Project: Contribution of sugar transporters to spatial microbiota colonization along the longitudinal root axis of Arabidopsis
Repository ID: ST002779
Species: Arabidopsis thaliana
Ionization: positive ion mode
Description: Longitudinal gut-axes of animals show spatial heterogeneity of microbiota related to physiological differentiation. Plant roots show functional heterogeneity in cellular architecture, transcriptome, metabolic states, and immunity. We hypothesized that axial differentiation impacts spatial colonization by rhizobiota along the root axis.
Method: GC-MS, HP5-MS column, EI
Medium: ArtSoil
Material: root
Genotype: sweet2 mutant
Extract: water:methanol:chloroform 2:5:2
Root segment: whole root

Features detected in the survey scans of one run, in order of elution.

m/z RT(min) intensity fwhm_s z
305.1 16.48 2.4e3 5 -
316.1 16.50 8.4e3 2 1
202.0 16.50 3.1e3 2 -
301.0 16.50 3.0e3 2 -
230.1 16.50 2.7e3 2 -
364.2 16.50 2.4e3 2 1
204.0 16.54 4.3e3 2 -
83.0 16.59 2.7e3 2 -
157.1 16.59 1.1e4 2 1
126.0 16.59 6.2e3 2 -
139.1 16.59 4.2e3 2 -
97.1 16.59 4.1e3 2 -
111.1 16.59 2.7e3 2 -
229.1 16.59 2.6e3 2 -
155.1 16.59 3.6e3 2 -
319.1 16.64 1.0e4 4 1
205.1 16.64 7.0e3 2 1
295.1 16.68 3.0e3 2 1
221.1 16.68 6.3e3 2 -
139.1 16.69 6.8e3 2 1
97.1 16.69 5.3e3 3 -
113.0 16.69 2.4e3 2 -
126.1 16.69 8.3e3 3 -
111.1 16.69 4.4e3 2 -
229.1 16.69 4.3e3 2 1
83.1 16.69 4.3e3 3 -
143.0 16.69 2.5e3 3 -
231.1 16.69 2.4e3 2 -
157.1 16.70 1.3e4 3 -
155.1 16.70 6.1e3 2 -
218.1 16.75 3.5e3 3 -
221.0 16.78 2.9e3 2 -
157.1 16.86 1.2e4 2 1
409.2 16.86 6.8e3 2 1
111.1 16.86 4.5e3 2 -
81.1 16.86 1.9e4 2 -
67.0 16.86 1.9e4 2 -
95.1 16.86 1.7e4 2 -
145.0 16.86 1.4e4 2 -
96.1 16.86 1.2e4 2 -
